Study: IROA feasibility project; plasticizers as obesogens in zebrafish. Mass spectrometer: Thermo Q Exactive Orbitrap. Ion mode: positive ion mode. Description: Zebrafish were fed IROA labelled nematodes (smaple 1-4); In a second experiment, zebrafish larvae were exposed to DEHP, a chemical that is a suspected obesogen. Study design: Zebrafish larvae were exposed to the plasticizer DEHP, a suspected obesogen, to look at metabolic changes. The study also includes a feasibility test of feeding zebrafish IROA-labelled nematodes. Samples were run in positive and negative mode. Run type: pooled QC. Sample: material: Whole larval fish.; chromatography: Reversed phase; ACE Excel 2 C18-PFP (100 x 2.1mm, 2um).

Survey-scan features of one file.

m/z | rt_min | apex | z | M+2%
87.004 | 6.42 | 4.8e4 | - | -
70.514 | 6.43 | 4.3e4 | - | -
121.024 | 6.46 | 6.6e4 | - | -
212.132 | 6.47 | 1.6e5 | 1 | -
205.030 | 6.47 | 1.1e5 | 1 | 11
123.527 | 6.47 | 1.1e5 | - | -
184.100 | 6.47 | 7.7e4 | - | -
132.532 | 6.47 | 4.3e4 | - | -
87.092 | 6.48 | 5.6e4 | - | -
77.999 | 6.48 | 6.6e4 | - | -
90.521 | 6.49 | 7.9e4 | - | -
83.022 | 6.49 | 3.9e4 | - | -
70.514 | 6.49 | 3.6e4 | - | -
185.627 | 6.50 | 2.6e5 | 2 | -
165.113 | 6.50 | 5.6e4 | 2 | -
123.080 | 6.51 | 1.3e5 | - | -
219.125 | 6.51 | 8.8e4 | - | -
83.037 | 6.51 | 7.1e4 | - | -
370.244 | 6.51 | 5.4e4 | 1 | -
212.111 | 6.51 | 3.3e4 | - | -
157.083 | 6.52 | 2.3e5 | 1 | -
90.549 | 6.52 | 7.2e4 | - | -
70.514 | 6.53 | 3.8e4 | - | -
77.999 | 6.54 | 6.5e4 | - | -
124.037 | 6.55 | 5.1e4 | - | -
176.972 | 6.57 | 1.5e5 | - | -
83.037 | 6.57 | 6.9e4 | - | -
90.521 | 6.57 | 8.2e4 | - | -
126.027 | 6.57 | 3.2e4 | - | -
140.107 | 6.58 | 1.0e5 | - | -
90.503 | 6.61 | 7.9e4 | - | -
70.514 | 6.61 | 3.7e4 | - | -
83.037 | 6.61 | 6.7e4 | - | -
83.536 | 6.62 | 9.7e4 | - | -
139.072 | 6.62 | 9.1e4 | - | -
119.049 | 6.62 | 3.8e4 | - | -
97.991 | 6.62 | 7.5e4 | - | -
99.080 | 6.62 | 4.6e4 | - | -
83.037 | 6.63 | 6.8e4 | - | -
126.505 | 6.63 | 7.0e4 | - | -
238.971 | 6.63 | 6.3e4 | - | -
216.099 | 6.63 | 3.5e4 | - | -
90.967 | 6.63 | 1.7e5 | - | -
124.087 | 6.63 | 1.6e5 | - | -
108.977 | 6.63 | 1.3e5 | - | -
110.522 | 6.63 | 6.4e4 | - | -
173.030 | 6.63 | 5.3e4 | - | -
240.179 | 6.65 | 3.4e4 | - | -
195.122 | 6.65 | 2.3e5 | 1 | -
217.104 | 6.65 | 2.1e5 | 1 | -
70.514 | 6.66 | 3.5e4 | - | -
166.122 | 6.66 | 5.9e4 | - | -
224.110 | 6.67 | 5.8e4 | - | -
232.128 | 6.67 | 1.3e5 | - | -
81.014 | 6.67 | 4.2e4 | - | -
90.521 | 6.68 | 7.8e4 | - | -
220.099 | 6.68 | 1.9e5 | 1 | -
128.118 | 6.68 | 4.7e4 | - | -
96.526 | 6.68 | 4.6e4 | - | -
146.981 | 6.68 | 4.1e4 | - | -
242.081 | 6.69 | 1.0e5 | 1 | -
77.999 | 6.69 | 6.8e4 | - | -
115.075 | 6.70 | 5.0e4 | - | -
266.104 | 6.71 | 2.1e5 | 1 | 5
100.076 | 6.71 | 3.9e4 | - | -
97.514 | 6.72 | 1.4e5 | - | -
85.076 | 6.72 | 1.2e5 | - | -
119.001 | 6.72 | 8.7e4 | - | -
230.082 | 6.73 | 2.0e5 | 1 | -
208.100 | 6.73 | 1.1e5 | 1 | -
152.947 | 6.73 | 4.7e4 | - | -
111.092 | 6.73 | 3.7e4 | - | -
83.037 | 6.74 | 7.0e4 | - | -
70.514 | 6.74 | 4.6e4 | - | -
73.532 | 6.74 | 4.5e4 | - | -
90.521 | 6.75 | 9.8e4 | - | -
186.185 | 6.75 | 4.4e4 | - | -
101.071 | 6.75 | 2.3e5 | - | -
234.123 | 6.75 | 9.4e4 | 1 | -
77.999 | 6.77 | 6.1e4 | - | -
247.167 | 6.78 | 1.0e5 | - | -
128.951 | 6.79 | 3.2e4 | - | -
83.536 | 6.81 | 9.5e4 | - | -
248.124 | 6.82 | 3.5e4 | - | -
157.083 | 6.82 | 3.3e5 | 1 | -
135.102 | 6.82 | 3.1e5 | 1 | -
147.030 | 6.82 | 4.0e4 | - | -
166.097 | 6.82 | 6.8e4 | - | -
269.062 | 6.82 | 5.9e4 | - | -
218.984 | 6.82 | 4.6e4 | - | -
180.159 | 6.82 | 3.8e4 | - | -
83.517 | 6.83 | 3.6e4 | - | -
130.509 | 6.83 | 3.3e4 | - | -
187.094 | 6.85 | 5.3e4 | - | -
110.522 | 6.85 | 7.2e4 | - | -
165.112 | 6.85 | 7.1e4 | - | -
97.991 | 6.86 | 1.5e5 | - | -
138.021 | 6.87 | 7.8e4 | - | -
128.036 | 6.87 | 7.1e4 | - | -
224.965 | 6.87 | 3.5e4 | - | -
